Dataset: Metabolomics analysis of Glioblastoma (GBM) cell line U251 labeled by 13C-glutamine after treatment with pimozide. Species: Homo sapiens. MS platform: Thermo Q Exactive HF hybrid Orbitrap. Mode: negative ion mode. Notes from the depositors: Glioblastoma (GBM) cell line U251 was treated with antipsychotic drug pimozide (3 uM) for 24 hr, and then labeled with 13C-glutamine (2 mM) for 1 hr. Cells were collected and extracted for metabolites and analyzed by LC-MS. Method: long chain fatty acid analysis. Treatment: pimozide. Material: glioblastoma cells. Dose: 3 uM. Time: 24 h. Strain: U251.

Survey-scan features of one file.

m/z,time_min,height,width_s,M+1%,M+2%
547.286,10.82,3.5e5,4,22,-
697.050,10.82,9.3e4,5,-,-
360.214,10.83,1.5e5,4,-,-
493.306,10.83,2.3e5,3,26,-
375.160,10.83,2.0e5,3,27,-
333.264,10.83,8.4e4,2,-,-
475.330,10.83,7.9e4,2,-,-
323.168,10.83,1.0e5,12,-,-
328.249,10.83,1.0e5,3,-,-
405.207,10.83,3.1e5,3,31,-
391.192,10.83,2.8e5,3,29,-
234.976,10.83,1.4e5,24,-,-
569.333,10.83,7.9e4,7,-,-
329.155,10.84,4.0e5,3,25,-
643.036,10.84,7.6e4,1,-,-
497.168,10.84,4.6e5,23,-,-
596.194,10.84,4.4e5,4,38,16
469.256,10.84,1.6e5,8,-,-
701.025,10.84,9.8e4,5,-,-
549.327,10.85,1.6e5,3,-,-
448.248,10.85,1.5e5,5,-,-
339.181,10.85,1.2e5,4,-,-
451.246,10.85,2.7e5,8,-,-
249.150,10.85,1.5e5,3,-,-
535.314,10.85,2.2e5,4,30,-
409.236,10.85,1.1e5,5,-,-
675.044,10.85,8.4e4,5,-,-
248.582,10.86,3.7e5,25,-,-
619.022,10.86,1.2e5,18,-,-
491.362,10.86,1.3e5,3,-,-
715.040,10.86,1.1e5,7,-,-
634.335,10.87,1.3e5,3,-,-
662.366,10.87,1.1e5,3,27,-
569.354,10.87,9.7e4,2,-,-
610.374,10.87,8.9e4,2,-,-
574.299,10.87,2.9e5,5,-,-
506.324,10.87,1.6e5,3,30,-
556.318,10.87,9.1e4,2,-,-
649.354,10.87,8.3e4,3,-,-
563.348,10.87,4.7e5,3,32,-
690.402,10.88,8.4e4,2,-,-
672.218,10.88,1.3e5,4,-,-
448.283,10.88,7.7e4,3,-,-
671.216,10.89,3.4e5,5,-,-
360.219,10.89,9.7e4,2,-,-
679.019,10.89,8.2e4,2,-,-
345.228,10.89,8.1e4,3,-,-
466.331,10.89,2.7e5,3,-,-
438.299,10.89,1.2e5,2,-,-
578.220,10.89,1.1e5,1,-,-
750.336,10.90,2.9e5,3,48,-
480.346,10.90,1.6e5,3,21,-
560.297,10.90,1.1e5,2,-,-
455.014,10.90,9.5e4,1,-,-
433.281,10.90,8.3e4,3,-,-
653.293,10.90,2.7e5,5,-,-
764.352,10.90,2.0e5,3,55,-
359.245,10.90,1.4e5,3,-,-
311.874,10.90,7.8e4,2,-,-
622.373,10.90,1.9e5,2,36,-
389.346,10.90,8.0e4,3,-,-
566.161,10.91,1.0e5,2,-,-
404.151,10.91,1.9e5,4,19,-
534.155,10.91,1.2e5,2,-,-
519.027,10.91,8.0e4,1,-,-
502.148,10.91,5.1e5,3,30,-
374.329,10.91,2.3e5,3,15,-
498.171,10.91,1.4e5,12,-,-
293.213,10.91,1.2e5,2,-,-
654.297,10.91,8.9e4,4,-,-
341.156,10.91,8.0e4,1,-,-
402.360,10.91,2.2e5,3,35,-
291.200,10.91,1.3e5,5,-,-
186.114,10.91,1.1e5,25,-,-
488.083,10.91,7.9e4,1,-,-
529.276,10.92,1.1e5,2,-,-
528.272,10.93,3.4e5,2,-,-
639.279,10.93,2.9e5,8,30,-
552.272,10.93,2.8e5,2,34,-
291.161,10.93,2.5e5,4,-,-
629.024,10.93,7.8e4,1,-,-
561.271,10.93,1.2e5,2,-,-
255.197,10.93,1.1e5,5,-,-
583.333,10.94,8.8e4,3,-,-
460.284,10.94,1.9e5,3,33,-
378.233,10.94,1.4e5,3,-,-
515.265,10.94,8.9e4,2,-,-
212.657,10.94,8.1e4,1,-,-
638.278,10.95,4.4e5,3,-,-
556.317,10.95,1.9e5,3,31,32
549.016,10.95,8.2e4,2,-,-
648.350,10.95,4.9e5,3,35,-
506.325,10.95,3.3e5,3,38,-
634.335,10.95,2.7e5,4,35,-
234.150,10.95,1.2e5,3,-,-
662.367,10.95,2.1e5,3,40,-
508.754,10.95,1.2e5,3,-,-
575.290,10.95,1.0e5,2,-,-
587.347,10.95,9.0e4,2,-,-
510.284,10.95,5.8e5,6,-,-
610.375,10.95,1.8e5,3,36,-
650.364,10.96,7.8e4,4,-,-
485.216,10.96,2.0e5,3,33,-
526.294,10.96,5.3e5,3,-,-
511.350,10.96,1.6e5,3,38,-
616.329,10.96,8.0e4,2,-,-
438.299,10.97,2.7e5,3,27,-
493.351,10.97,1.9e5,3,15,-
527.298,10.97,1.6e5,3,-,-
433.141,10.97,1.2e5,3,-,-
584.357,10.97,2.7e5,3,33,-
598.373,10.97,2.2e5,2,35,-
569.024,10.98,8.4e4,3,-,-
492.346,10.98,5.6e5,3,-,-
293.213,10.99,1.9e5,4,28,-
340.250,10.99,3.1e5,3,22,-
436.284,10.99,5.2e5,3,27,-
475.343,11.00,4.6e5,3,30,-
461.328,11.00,4.5e5,3,33,5
511.287,11.00,1.9e5,6,-,-
319.228,11.00,1.2e5,3,-,-
578.348,11.00,8.5e4,3,-,-
623.312,11.00,2.6e5,2,17,-
633.307,11.01,9.2e4,2,-,-
701.026,11.01,9.7e4,5,-,-
509.280,11.01,2.6e5,3,-,-
614.348,11.01,1.5e5,3,-,-
329.156,11.01,1.2e5,4,-,-
628.365,11.01,1.1e5,3,-,-
537.015,11.01,7.8e4,5,-,-
502.294,11.01,4.4e5,3,28,-
249.079,11.01,1.3e5,9,22,-
337.203,11.01,1.2e5,3,-,-
715.039,11.01,1.2e5,6,-,-
760.520,11.01,1.1e5,2,-,-
742.060,11.01,1.0e5,4,-,-
733.031,11.01,9.8e4,2,-,-
325.239,11.01,8.5e4,2,-,-
478.263,11.01,8.0e4,4,-,-
383.208,11.02,1.6e5,3,16,-
697.052,11.02,9.0e4,5,-,-
695.034,11.02,8.2e4,2,-,-
405.017,11.02,8.0e4,4,-,-
310.178,11.02,4.9e5,4,-,-
267.197,11.02,3.3e5,4,-,-
609.306,11.02,3.1e5,3,-,-
669.017,11.02,1.1e5,6,-,-
790.531,11.02,1.0e5,2,-,-
488.757,11.02,9.8e4,2,68,-
616.347,11.02,8.3e4,2,-,-
663.029,11.02,8.0e4,2,-,-
523.350,11.02,5.8e5,2,24,-
466.330,11.02,3.8e5,3,30,-
594.339,11.02,1.8e5,5,-,-
516.322,11.02,1.1e5,3,-,-
385.260,11.02,1.1e5,2,-,-
727.038,11.02,8.2e4,2,-,-
430.227,11.03,1.6e5,3,-,-
755.075,11.03,1.4e5,5,23,-
758.053,11.03,8.1e4,1,-,-
741.060,11.03,2.4e5,5,-,-
609.361,11.03,1.1e5,3,-,-
610.310,11.03,9.8e4,2,-,-
677.040,11.03,7.9e4,1,-,-
622.371,11.03,1.3e5,3,-,-
743.054,11.03,9.1e4,4,-,-
315.197,11.03,7.8e4,2,-,-
608.356,11.03,3.0e5,3,-,-
759.047,11.03,8.0e4,1,-,-
343.171,11.04,4.4e5,3,36,-
713.024,11.04,9.0e4,1,-,-
477.262,11.04,2.8e5,7,-,-
765.578,11.05,1.0e5,1,-,-
493.257,11.05,9.9e4,6,-,-
622.212,11.05,4.3e5,6,-,-
662.406,11.05,3.2e5,2,36,-
474.264,11.05,1.6e5,7,-,-
592.266,11.05,1.4e5,6,-,-
347.219,11.06,1.2e5,2,-,-
590.347,11.06,5.6e5,4,-,-
291.161,11.06,1.9e5,4,-,-
295.226,11.06,1.8e5,3,15,-
384.149,11.06,1.6e5,3,35,-
623.213,11.06,1.6e5,6,38,-
368.216,11.06,1.1e5,3,-,-
615.317,11.06,9.1e4,2,-,-
435.252,11.06,8.2e4,6,-,-
355.286,11.06,9.9e4,7,-,-
511.300,11.06,8.3e4,2,-,-
382.233,11.07,1.7e5,3,-,-
311.223,11.07,8.2e4,5,-,-
489.323,11.07,7.7e4,2,-,-
604.362,11.07,3.7e5,4,38,-
265.181,11.07,2.9e5,3,19,-
591.351,11.07,1.9e5,4,-,-
367.213,11.07,4.8e5,3,-,-
383.281,11.07,1.2e5,8,-,-
569.023,11.07,8.4e4,1,-,-
585.304,11.08,2.6e5,4,-,-
221.191,11.08,8.4e4,3,-,-
